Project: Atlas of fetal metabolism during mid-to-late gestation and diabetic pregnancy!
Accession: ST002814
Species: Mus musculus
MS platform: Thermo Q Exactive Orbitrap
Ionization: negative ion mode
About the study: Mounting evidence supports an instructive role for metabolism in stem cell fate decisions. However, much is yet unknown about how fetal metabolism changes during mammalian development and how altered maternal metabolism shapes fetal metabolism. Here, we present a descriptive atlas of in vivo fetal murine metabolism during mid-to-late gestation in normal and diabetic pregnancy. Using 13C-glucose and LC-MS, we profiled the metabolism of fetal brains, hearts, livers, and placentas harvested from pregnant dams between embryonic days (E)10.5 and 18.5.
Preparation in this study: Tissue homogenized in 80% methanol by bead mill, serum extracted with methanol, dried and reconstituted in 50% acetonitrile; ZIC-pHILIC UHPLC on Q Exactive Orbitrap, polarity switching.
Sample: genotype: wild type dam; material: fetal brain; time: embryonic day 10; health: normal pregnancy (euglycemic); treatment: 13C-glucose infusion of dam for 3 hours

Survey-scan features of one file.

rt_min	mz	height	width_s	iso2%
7.63	350.048	4.0e4	19	-
7.63	323.072	3.7e4	12	-
7.63	188.103	3.7e4	13	-
7.63	145.081	3.6e4	16	-
7.63	413.155	3.6e4	16	-
7.63	411.982	3.4e4	28	-
7.63	319.077	3.2e4	16	-
7.63	184.951	3.1e4	24	-
7.63	184.932	3.1e4	43	-
7.63	174.077	3.0e4	28	-
7.63	396.005	3.0e4	31	-
7.63	349.041	3.0e4	19	-
7.63	241.011	3.0e4	31	-
7.63	94.969	2.9e4	31	-
7.63	173.991	2.7e4	22	-
7.63	334.044	2.5e4	22	-
7.63	418.091	2.3e4	12	-
7.63	460.109	2.2e4	25	-
7.63	175.055	2.1e4	16	-
7.63	419.956	2.0e4	31	-
7.68	221.076	2.3e5	22	18
7.68	471.103	8.9e4	22	-
7.68	383.046	8.4e4	25	-
7.68	466.122	8.3e4	12	-
7.68	569.185	6.4e4	12	-
7.68	292.058	6.0e4	19	-
7.68	175.060	5.3e4	74	-
7.68	286.977	5.1e4	19	-
7.68	401.945	4.7e4	34	-
7.68	196.027	3.0e4	15	-
7.68	255.008	3.0e4	12	-
7.68	357.045	2.6e4	16	-
7.68	399.094	2.4e4	22	-
7.68	366.067	1.9e4	16	-
7.73	444.171	1.3e5	18	-
7.73	556.104	1.1e5	9	-
7.73	377.001	1.1e5	19	-
7.73	264.108	1.1e5	21	-
7.73	453.072	1.1e5	12	-
7.73	175.016	6.1e4	12	-
7.73	129.037	4.7e4	34	-
7.73	202.118	2.7e4	12	-
7.73	182.979	2.2e4	28	-
7.78	130.999	1.8e5	15	-
7.78	328.057	1.5e5	15	-
7.78	341.108	1.3e5	21	-
7.78	271.060	1.0e5	12	-
7.78	613.159	8.6e4	12	-
7.78	306.137	8.6e4	18	-
7.78	305.937	6.8e4	18	-
7.78	182.899	6.7e4	81	-
7.78	302.098	6.7e4	15	-
7.78	217.082	6.4e4	18	-
7.78	339.062	6.0e4	12	-
7.78	359.167	3.9e4	15	-
7.78	170.045	3.5e4	58	-
7.78	298.028	2.9e4	12	-
7.78	195.081	2.7e4	12	-
7.78	306.110	2.7e4	15	-
7.78	184.989	2.6e4	18	-
7.78	95.004	2.5e4	61	-
7.78	184.895	2.2e4	50	-
7.78	135.539	2.0e4	15	-
7.83	119.033	1.5e5	106	-
7.83	145.049	1.2e5	24	-
7.83	338.072	1.2e5	15	-
7.83	307.114	1.2e5	21	-
7.83	151.061	1.2e5	9	-
7.83	183.028	1.0e5	31	-
7.83	521.130	9.5e4	12	-
7.83	272.088	8.3e4	18	-
7.83	286.060	8.0e4	21	-
7.83	193.034	6.2e4	24	-
7.83	324.093	6.0e4	21	-
7.83	292.079	5.6e4	18	-
7.83	301.114	4.4e4	21	-
7.83	340.078	3.9e4	12	-
7.83	511.123	3.8e4	12	-
7.83	288.066	3.7e4	18	-
7.83	76.519	3.5e4	15	-
7.83	144.065	3.3e4	37	-
7.83	295.093	3.2e4	18	-
7.83	94.990	2.8e4	149	-
7.83	203.055	2.7e4	110	-
7.83	214.014	2.7e4	12	-
7.83	192.069	2.2e4	18	-
7.83	186.039	1.9e4	21	-
7.83	110.023	1.8e4	24	-
7.88	146.023	1.9e5	18	-
7.88	168.026	1.4e5	34	-
7.88	182.955	8.1e4	84	-
7.88	305.930	6.4e4	18	-
7.88	163.051	6.3e4	18	-
7.88	146.031	6.0e4	24	-
7.88	361.100	5.9e4	15	-
7.88	292.067	5.6e4	21	-
7.88	96.957	5.1e4	21	-
7.88	672.206	4.6e4	12	-
7.88	287.063	3.4e4	21	-
7.88	180.029	3.2e4	46	-
7.88	243.061	2.7e4	12	-
7.88	164.954	2.0e4	40	-
7.93	146.050	2.3e5	21	-
7.93	397.113	1.9e5	18	-
7.93	96.993	1.5e5	15	-
7.93	148.099	1.5e5	15	-
7.93	147.095	1.1e5	21	-
7.93	96.971	7.0e4	21	-
7.93	204.050	6.6e4	21	-
7.93	152.001	5.8e4	21	-
7.93	162.047	5.0e4	43	-
7.93	169.030	4.4e4	31	-
7.93	149.102	4.1e4	12	-
7.93	107.044	4.0e4	21	-
7.93	819.259	3.5e4	15	-
7.93	544.166	3.1e4	12	-
7.93	214.131	2.9e4	12	-
7.93	353.099	2.7e4	22	-
7.93	127.039	2.1e4	25	-
7.98	95.960	2.1e5	21	-
7.98	244.159	1.4e5	15	-
7.98	293.098	1.1e5	18	-
7.98	96.965	9.3e4	12	-
7.98	226.048	9.2e4	21	-
7.98	295.105	9.0e4	18	-
7.98	96.943	8.5e4	28	-
7.98	96.958	8.1e4	25	-
7.98	294.101	7.2e4	18	-
7.98	245.056	6.8e4	21	-
7.98	180.951	6.3e4	34	-
7.98	170.033	6.2e4	28	-
7.98	242.079	5.7e4	21	-
7.98	512.176	5.6e4	18	-
7.98	296.108	5.4e4	18	-
7.98	478.170	5.3e4	18	-
7.98	162.957	5.3e4	809	-
7.98	258.038	5.2e4	18	-
7.98	266.040	4.4e4	34	-
7.98	244.083	3.8e4	21	-
7.98	449.106	3.8e4	40	-
7.98	189.039	3.7e4	62	-
7.98	182.123	3.5e4	15	-
7.98	349.119	3.4e4	31	-
7.98	138.979	3.1e4	15	-
7.98	423.029	2.9e4	18	-
7.98	118.950	2.4e4	28	-
7.98	727.232	2.3e4	12	-
7.98	246.961	2.1e4	67	-
7.98	185.154	1.6e4	28	-
8.03	146.024	2.0e5	16	-
8.03	104.061	2.0e5	18	-
8.03	228.063	1.8e5	21	-
8.03	659.229	1.6e5	18	-
8.03	548.189	1.6e5	18	-
8.03	146.068	1.5e5	21	-
8.03	148.003	1.3e5	21	-
8.03	146.020	1.3e5	18	-
8.03	695.242	1.3e5	15	38
8.03	98.972	1.2e5	21	-
8.03	661.236	1.2e5	18	27
8.03	147.000	1.0e5	21	-
8.03	146.054	9.5e4	15	-
8.03	476.163	8.4e4	25	-
8.03	294.050	8.3e4	18	-
8.03	148.101	7.9e4	18	-
8.03	148.056	7.7e4	18	-
8.03	149.048	7.4e4	21	-
8.03	182.970	7.2e4	191	-
8.03	842.295	6.9e4	18	102
8.03	351.093	6.7e4	31	-
8.03	105.065	6.0e4	18	-
8.03	148.076	5.4e4	18	-
8.03	477.167	5.0e4	18	-
8.03	218.034	3.7e4	18	-
8.03	243.074	3.7e4	12	-
8.03	209.069	3.7e4	31	-
8.03	147.072	3.6e4	15	-
8.03	878.307	3.4e4	12	-
8.03	148.062	3.4e4	21	-
8.03	148.038	3.2e4	15	-
8.03	297.111	3.2e4	12	-
8.03	357.133	3.1e4	31	-
8.03	184.893	3.1e4	104	-
8.03	247.093	3.0e4	31	-
8.03	249.149	2.5e4	119	-
8.03	731.254	2.2e4	12	-
8.08	166.028	2.1e5	22	-
8.08	174.102	1.6e5	16	-
8.08	96.978	1.1e5	25	-
8.08	183.030	6.8e4	35	-
8.08	96.959	6.1e4	9	-
8.08	397.128	6.0e4	25	-
8.08	244.021	5.8e4	18	-
8.08	317.087	5.5e4	28	-
8.08	283.104	5.1e4	19	-
8.08	148.043	4.9e4	28	-
8.08	283.097	4.9e4	22	-
8.08	343.090	4.4e4	16	-
8.08	154.026	4.2e4	22	-
8.08	498.146	3.0e4	25	-
